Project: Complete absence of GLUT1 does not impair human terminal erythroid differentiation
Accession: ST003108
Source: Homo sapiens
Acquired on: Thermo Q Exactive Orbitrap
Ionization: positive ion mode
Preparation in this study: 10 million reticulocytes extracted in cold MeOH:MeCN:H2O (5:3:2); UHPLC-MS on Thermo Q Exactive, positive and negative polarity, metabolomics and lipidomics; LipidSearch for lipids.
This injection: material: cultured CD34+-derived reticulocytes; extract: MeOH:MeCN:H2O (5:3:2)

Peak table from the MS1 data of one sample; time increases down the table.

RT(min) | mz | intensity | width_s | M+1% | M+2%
2.74 | 612.181 | 1.2e4 | 14 | - | -
2.74 | 376.318 | 1.1e4 | 2 | - | -
2.74 | 829.554 | 9.7e3 | 17 | - | -
2.74 | 791.573 | 7.2e3 | 21 | - | -
2.74 | 788.554 | 6.9e3 | 8 | - | -
2.75 | 464.313 | 3.9e4 | 6 | 30 | -
2.75 | 427.303 | 2.2e4 | 2 | - | -
2.75 | 471.329 | 1.4e4 | 2 | - | -
2.75 | 99.014 | 8.0e3 | 7 | - | -
2.75 | 725.481 | 7.5e3 | 3 | - | -
2.76 | 676.498 | 2.1e4 | 7 | 40 | -
2.76 | 681.454 | 1.0e4 | 5 | - | -
2.76 | 429.372 | 7.7e3 | 5 | - | -
2.76 | 179.129 | 7.2e3 | 2 | - | -
2.76 | 486.295 | 6.5e3 | 4 | - | -
2.77 | 256.263 | 2.6e5 | 3 | 19 | -
2.77 | 343.131 | 1.3e4 | 15 | - | -
2.77 | 200.972 | 9.9e3 | 35 | - | -
2.77 | 137.107 | 5.8e3 | 4 | - | -
2.78 | 800.580 | 7.5e3 | 11 | - | -
2.79 | 744.553 | 6.8e4 | 28 | - | -
2.79 | 588.446 | 6.1e4 | 5 | 46 | -
2.79 | 632.473 | 3.7e4 | 7 | 38 | -
2.79 | 593.402 | 3.4e4 | 5 | 38 | -
2.79 | 766.572 | 3.3e4 | 28 | - | -
2.79 | 469.348 | 2.6e4 | 2 | - | -
2.79 | 637.428 | 1.7e4 | 6 | 36 | -
2.79 | 439.341 | 1.6e4 | 7 | - | -
2.79 | 784.486 | 1.6e4 | 19 | - | -
2.79 | 407.352 | 1.5e4 | 3 | - | -
2.79 | 433.340 | 1.5e4 | 5 | - | -
2.79 | 616.477 | 7.5e3 | 3 | - | -
2.79 | 137.964 | 6.1e3 | 6 | - | -
2.79 | 281.051 | 6.0e3 | 3 | - | -
2.80 | 282.279 | 1.3e5 | 3 | - | -
2.80 | 549.376 | 7.4e4 | 5 | 34 | -
2.80 | 544.420 | 7.0e4 | 4 | 32 | -
2.80 | 763.507 | 4.0e4 | 19 | - | -
2.80 | 393.347 | 1.5e4 | 5 | - | -
2.80 | 572.451 | 1.4e4 | 5 | - | -
2.81 | 461.323 | 1.4e5 | 7 | 30 | -
2.81 | 505.349 | 1.1e5 | 7 | 29 | -
2.81 | 456.368 | 7.0e4 | 5 | 22 | -
2.81 | 500.394 | 7.0e4 | 6 | 30 | -
2.81 | 484.399 | 3.1e4 | 5 | 34 | -
2.81 | 528.425 | 2.5e4 | 4 | - | -
2.81 | 228.232 | 2.3e4 | 3 | - | -
2.82 | 412.342 | 4.8e4 | 7 | 23 | -
2.82 | 785.488 | 8.5e3 | 7 | - | -
2.82 | 772.581 | 7.4e3 | 3 | - | -
2.82 | 139.050 | 6.0e3 | 7 | - | -
2.83 | 417.297 | 9.6e4 | 6 | 23 | -
2.83 | 440.373 | 3.2e4 | 7 | 33 | -
2.83 | 560.501 | 2.3e4 | 7 | 35 | -
2.84 | 399.178 | 1.2e4 | 7 | - | -
2.84 | 397.724 | 6.4e3 | 4 | - | -
2.85 | 538.519 | 3.5e4 | 7 | - | -
2.85 | 373.271 | 2.0e4 | 5 | - | -
2.85 | 377.196 | 1.5e4 | 6 | - | -
2.85 | 520.508 | 1.3e4 | 8 | - | -
2.85 | 728.558 | 8.8e3 | 10 | - | -
2.85 | 702.538 | 8.1e3 | 6 | - | -
2.85 | 174.090 | 6.2e3 | 6 | - | -
2.85 | 123.079 | 2.2e5 | 2 | - | -
2.85 | 82.053 | 1.8e5 | 2 | - | -
2.85 | 195.123 | 2.3e4 | 5 | - | -
2.85 | 131.534 | 9.1e3 | 15 | - | -
2.85 | 117.139 | 9.0e3 | 17 | - | -
2.85 | 142.111 | 7.1e3 | 10 | - | -
2.86 | 672.525 | 2.7e4 | 3 | - | -
2.87 | 783.571 | 2.7e5 | 34 | - | -
2.87 | 431.384 | 2.0e5 | 3 | 26 | -
2.87 | 209.153 | 1.8e5 | 3 | - | -
2.87 | 173.132 | 1.1e5 | 2 | - | -
2.87 | 208.169 | 9.4e4 | 3 | - | -
2.87 | 191.143 | 8.5e4 | 3 | - | -
2.87 | 762.503 | 8.2e4 | 18 | - | -
2.87 | 198.185 | 8.1e4 | 3 | - | -
2.87 | 520.339 | 7.8e4 | 6 | 29 | -
2.87 | 628.498 | 7.5e4 | 2 | 33 | -
2.87 | 325.271 | 6.8e4 | 5 | 21 | -
2.87 | 354.336 | 6.1e4 | 2 | - | -
2.87 | 376.318 | 5.3e4 | 2 | - | -
2.87 | 742.530 | 5.0e4 | 20 | - | -
2.87 | 151.097 | 4.7e4 | 6 | - | -
2.87 | 163.990 | 4.4e4 | 34 | - | -
2.87 | 221.175 | 3.4e4 | 3 | - | -
2.87 | 336.325 | 3.3e4 | 2 | - | -
2.87 | 633.453 | 2.9e4 | 2 | - | -
2.87 | 266.172 | 2.9e4 | 3 | - | -
2.87 | 542.321 | 1.9e4 | 6 | - | -
2.87 | 101.067 | 1.4e4 | 17 | - | -
2.87 | 810.500 | 1.2e4 | 16 | - | -
2.87 | 212.201 | 1.2e4 | 2 | - | -
2.87 | 319.284 | 1.2e4 | 7 | - | -
2.87 | 539.522 | 1.1e4 | 8 | - | -
2.87 | 200.201 | 1.1e4 | 56 | - | -
2.87 | 443.204 | 1.1e4 | 7 | - | -
2.87 | 368.316 | 1.1e4 | 3 | - | -
2.87 | 512.467 | 8.5e3 | 5 | - | -
